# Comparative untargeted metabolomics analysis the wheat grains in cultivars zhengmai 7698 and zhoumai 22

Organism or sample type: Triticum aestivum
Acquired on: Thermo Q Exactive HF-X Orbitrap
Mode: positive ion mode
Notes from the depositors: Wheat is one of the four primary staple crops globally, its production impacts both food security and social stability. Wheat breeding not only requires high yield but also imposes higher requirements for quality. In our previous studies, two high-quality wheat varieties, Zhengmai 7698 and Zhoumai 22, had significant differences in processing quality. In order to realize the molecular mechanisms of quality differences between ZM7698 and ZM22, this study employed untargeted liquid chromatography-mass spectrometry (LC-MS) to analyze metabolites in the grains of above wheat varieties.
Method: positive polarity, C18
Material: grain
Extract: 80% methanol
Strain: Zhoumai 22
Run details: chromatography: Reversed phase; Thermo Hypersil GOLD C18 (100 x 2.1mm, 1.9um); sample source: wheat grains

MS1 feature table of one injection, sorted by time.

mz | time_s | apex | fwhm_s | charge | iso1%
997.644 | 599 | 7.0e6 | 6 | 1 | 66
363.287 | 599 | 6.7e6 | 9 | - | -
369.298 | 599 | 5.3e6 | 15 | - | -
902.689 | 599 | 4.4e6 | 3 | - | -
263.237 | 600 | 1.4e7 | 7 | 1 | 24
281.248 | 600 | 7.8e6 | 4 | - | -
770.502 | 600 | 4.9e6 | 6 | - | -
245.227 | 600 | 4.9e6 | 6 | - | -
349.272 | 600 | 4.2e6 | 5 | - | -
355.214 | 600 | 3.8e6 | 5 | - | -
756.553 | 600 | 3.8e6 | 5 | - | -
1300.872 | 600 | 3.8e6 | 4 | - | -
621.417 | 600 | 2.7e7 | 6 | 1 | 37
337.205 | 600 | 2.3e7 | 6 | 1 | 20
693.325 | 600 | 1.5e7 | 4 | 1 | 40
337.167 | 600 | 9.3e6 | 6 | - | -
479.313 | 600 | 6.6e6 | 4 | - | -
303.249 | 600 | 6.6e6 | 25 | - | -
689.404 | 600 | 5.6e6 | 8 | 1 | 59
551.504 | 600 | 5.5e6 | 7 | - | -
531.486 | 600 | 4.7e6 | 5 | - | -
243.111 | 600 | 4.6e6 | 10 | - | -
991.627 | 600 | 4.5e6 | 7 | - | -
282.264 | 601 | 2.4e7 | 4 | - | -
929.655 | 601 | 1.9e7 | 6 | 1 | 57
605.452 | 601 | 1.8e7 | 6 | 1 | 39
367.270 | 601 | 9.3e6 | 7 | - | -
866.669 | 601 | 9.0e6 | 16 | 1 | 44
923.638 | 601 | 8.2e6 | 6 | 1 | 53
278.246 | 601 | 7.6e6 | 29 | - | -
1231.878 | 601 | 6.4e6 | 4 | - | -
487.297 | 601 | 4.5e6 | 5 | - | -
389.302 | 601 | 3.7e6 | 6 | - | -
660.553 | 601 | 8.0e6 | 3 | 1 | 42
1106.774 | 601 | 5.7e6 | 6 | 1 | 86
365.200 | 601 | 5.7e6 | 5 | - | -
763.408 | 601 | 5.3e6 | 6 | 1 | 41
1299.866 | 601 | 4.7e6 | 5 | - | -
323.256 | 601 | 4.3e6 | 5 | - | -
302.145 | 601 | 4.3e6 | 57 | - | -
575.465 | 601 | 4.0e6 | 5 | - | -
388.186 | 601 | 3.9e6 | 7 | - | -
760.486 | 601 | 3.8e6 | 10 | - | -
650.439 | 601 | 3.8e6 | 5 | - | -
681.505 | 602 | 1.6e7 | 4 | 1 | 48
679.475 | 602 | 1.6e7 | 6 | 1 | 48
675.487 | 602 | 1.6e7 | 4 | 1 | 48
647.559 | 602 | 9.2e6 | 12 | 1 | 49
447.269 | 602 | 8.5e6 | 6 | - | -
341.185 | 602 | 6.9e6 | 7 | - | -
629.511 | 602 | 6.5e6 | 10 | 1 | 46
703.476 | 602 | 6.4e6 | 6 | 1 | 40
391.318 | 602 | 5.2e6 | 5 | - | -
267.157 | 602 | 5.1e6 | 57 | - | -
409.162 | 602 | 4.9e6 | 34 | - | -
395.257 | 602 | 4.6e6 | 6 | - | -
374.326 | 602 | 4.4e6 | 5 | - | -
335.167 | 602 | 4.1e6 | 7 | - | -
357.300 | 603 | 2.5e7 | 5 | 1 | 24
509.279 | 603 | 2.4e7 | 6 | 1 | 30
435.323 | 603 | 7.5e6 | 7 | 1 | 37
519.325 | 603 | 7.4e6 | 17 | - | -
227.116 | 603 | 5.0e6 | 16 | - | -
304.305 | 603 | 4.6e6 | 6 | - | -
766.536 | 603 | 4.1e6 | 10 | - | -
325.241 | 603 | 4.0e6 | 5 | - | -
301.141 | 603 | 2.0e7 | 62 | - | -
387.182 | 603 | 1.7e7 | 8 | - | -
409.271 | 603 | 1.5e7 | 4 | 1 | 30
429.297 | 603 | 8.8e6 | 5 | 1 | 42
687.480 | 603 | 7.5e6 | 5 | 1 | 38
325.229 | 603 | 7.3e6 | 5 | - | -
301.075 | 603 | 6.1e6 | 64 | - | -
779.558 | 603 | 6.1e6 | 17 | - | -
227.125 | 603 | 5.4e6 | 100 | - | -
704.447 | 603 | 4.0e6 | 5 | - | -
441.253 | 604 | 1.0e7 | 5 | - | -
542.322 | 604 | 1.0e7 | 29 | - | -
455.169 | 604 | 9.9e6 | 5 | - | -
485.361 | 604 | 6.5e6 | 6 | 1 | 31
437.360 | 604 | 6.4e6 | 7 | - | -
399.308 | 604 | 4.7e6 | 91 | - | -
383.368 | 604 | 4.5e6 | 5 | - | -
523.157 | 604 | 8.4e6 | 5 | - | -
388.355 | 604 | 7.4e6 | 8 | - | -
529.174 | 604 | 6.1e6 | 5 | - | -
597.161 | 604 | 5.8e6 | 5 | 1 | 26
437.193 | 604 | 5.7e6 | 21 | - | -
378.270 | 604 | 4.2e6 | 19 | - | -
671.486 | 605 | 5.6e6 | 9 | 1 | 48
665.149 | 605 | 5.5e6 | 5 | - | -
445.292 | 605 | 4.0e6 | 5 | - | -
532.338 | 606 | 1.6e7 | 6 | 1 | 28
510.356 | 606 | 9.9e6 | 8 | 1 | 29
181.038 | 606 | 9.3e6 | 27 | - | -
451.318 | 606 | 6.7e6 | 6 | - | -
778.553 | 607 | 1.7e7 | 16 | - | -
872.539 | 607 | 8.8e6 | 21 | 1 | 56
548.371 | 607 | 7.8e6 | 7 | 1 | 34
587.429 | 607 | 5.7e6 | 8 | 1 | 33
410.762 | 607 | 5.0e6 | 16 | - | -
353.246 | 607 | 4.8e6 | 5 | 1 | 28
570.353 | 607 | 1.2e7 | 6 | 1 | 29
408.308 | 607 | 5.6e6 | 5 | 1 | 30
509.345 | 608 | 5.7e6 | 5 | - | -
425.378 | 608 | 4.0e6 | 6 | - | -
250.178 | 608 | 3.9e6 | 5 | - | -
1096.046 | 608 | 4.9e6 | 11 | - | -
401.302 | 609 | 7.0e6 | 13 | - | -
313.212 | 609 | 5.4e6 | 6 | - | -
504.306 | 610 | 1.5e7 | 5 | 1 | 26
392.313 | 610 | 8.2e6 | 5 | 1 | 30
482.324 | 610 | 7.0e6 | 5 | 1 | 32
526.288 | 610 | 5.1e6 | 5 | - | -
167.023 | 610 | 5.1e6 | 32 | - | -
959.570 | 610 | 1.6e7 | 8 | 1 | 55
291.268 | 610 | 1.5e7 | 9 | 1 | 23
497.324 | 610 | 8.6e6 | 7 | 1 | 36
371.294 | 610 | 8.2e6 | 5 | 1 | 31
392.247 | 610 | 4.0e6 | 8 | - | -
621.301 | 610 | 3.8e6 | 7 | - | -
305.246 | 611 | 7.2e6 | 5 | 1 | 20
385.226 | 611 | 6.3e6 | 5 | - | -
543.100 | 611 | 5.7e6 | 6 | 1 | 44
445.271 | 611 | 1.8e7 | 5 | 1 | 30
573.147 | 611 | 9.5e6 | 6 | 1 | 44
356.910 | 611 | 4.9e6 | 15 | - | -
543.351 | 611 | 4.7e6 | 5 | - | -
643.283 | 611 | 3.7e6 | 8 | 1 | 30
479.313 | 612 | 1.1e7 | 8 | - | -
459.248 | 612 | 6.6e6 | 8 | 1 | 22
397.383 | 612 | 4.2e6 | 11 | - | -
1097.049 | 612 | 4.0e6 | 12 | - | -
409.272 | 613 | 6.6e6 | 5 | 1 | 30
220.935 | 613 | 1.2e7 | 16 | - | -
424.897 | 613 | 6.3e6 | 15 | - | -
351.287 | 614 | 5.1e6 | 6 | 1 | 24
463.319 | 614 | 5.1e6 | 9 | 1 | 35
801.549 | 614 | 4.8e6 | 11 | 1 | 53
331.262 | 614 | 3.8e6 | 5 | - | -
481.329 | 614 | 9.5e6 | 5 | 1 | 30
362.926 | 615 | 1.2e7 | 15 | - | -
498.901 | 616 | 8.8e6 | 14 | - | -
421.329 | 616 | 6.0e6 | 6 | 1 | 29
288.922 | 616 | 1.9e7 | 15 | - | -
430.914 | 616 | 1.7e7 | 15 | 1 | 8
566.889 | 616 | 6.8e6 | 14 | - | -
634.876 | 616 | 5.1e6 | 14 | - | -
702.864 | 616 | 4.9e6 | 12 | - | -
405.298 | 617 | 1.9e7 | 5 | 1 | 27
467.313 | 617 | 2.1e7 | 6 | 1 | 29
425.341 | 617 | 9.6e6 | 10 | 1 | 30
353.246 | 617 | 8.7e6 | 4 | 1 | 22
495.365 | 617 | 7.9e6 | 6 | 1 | 24
431.313 | 617 | 4.9e6 | 5 | 1 | 30
546.353 | 618 | 1.4e7 | 8 | 1 | 33
876.570 | 618 | 1.3e7 | 22 | 1 | 53
561.376 | 618 | 4.9e6 | 8 | 1 | 33
555.267 | 618 | 1.2e7 | 6 | 1 | 32
533.285 | 618 | 1.1e7 | 8 | 1 | 30
292.261 | 618 | 1.1e7 | 5 | 1 | 22
270.279 | 618 | 9.6e6 | 5 | 1 | 20
351.228 | 618 | 7.4e6 | 5 | 1 | 28
545.343 | 618 | 7.4e6 | 8 | - | -
315.230 | 618 | 7.0e6 | 4 | 1 | 26
345.238 | 619 | 5.4e6 | 4 | - | -
483.367 | 620 | 4.5e6 | 6 | - | -
379.318 | 620 | 4.9e6 | 5 | - | -
412.777 | 620 | 3.9e6 | 29 | 2 | 41
447.323 | 621 | 2.7e7 | 10 | 1 | 31
631.469 | 621 | 4.9e6 | 13 | - | -
504.343 | 621 | 4.1e6 | 11 | - | -
503.371 | 621 | 1.1e7 | 5 | 1 | 28
669.470 | 621 | 6.0e6 | 9 | 1 | 45
418.329 | 621 | 5.8e6 | 5 | - | -
687.480 | 621 | 5.3e6 | 11 | 1 | 47
654.479 | 621 | 5.2e6 | 9 | - | -
689.496 | 622 | 2.9e7 | 6 | 1 | 40
644.531 | 622 | 2.6e7 | 13 | 1 | 23
551.435 | 622 | 2.4e7 | 5 | 1 | 34
375.296 | 622 | 1.9e7 | 6 | 1 | 31
911.731 | 622 | 1.6e7 | 16 | 1 | 61
918.724 | 622 | 1.5e7 | 9 | - | -
259.245 | 622 | 1.4e7 | 41 | 1 | 18
573.417 | 622 | 9.8e6 | 5 | 1 | 34
867.707 | 622 | 8.4e6 | 8 | 1 | 57
659.450 | 622 | 6.2e6 | 7 | 1 | 43
715.408 | 622 | 6.2e6 | 6 | 1 | 40
471.345 | 622 | 5.6e6 | 6 | 1 | 30
599.509 | 622 | 4.7e6 | 5 | - | -
535.360 | 622 | 4.4e6 | 5 | 1 | 41
373.226 | 622 | 4.2e6 | 7 | - | -
575.504 | 623 | 2.7e7 | 12 | 1 | 38
761.589 | 623 | 2.0e7 | 5 | 1 | 30
758.569 | 623 | 1.8e7 | 5 | 1 | 52
883.530 | 623 | 1.0e7 | 38 | - | -
583.461 | 623 | 9.6e6 | 5 | 1 | 36
295.195 | 623 | 8.8e6 | 6 | 1 | 17
1086.805 | 623 | 8.0e6 | 5 | 1 | 68
603.535 | 623 | 6.6e6 | 13 | 1 | 41
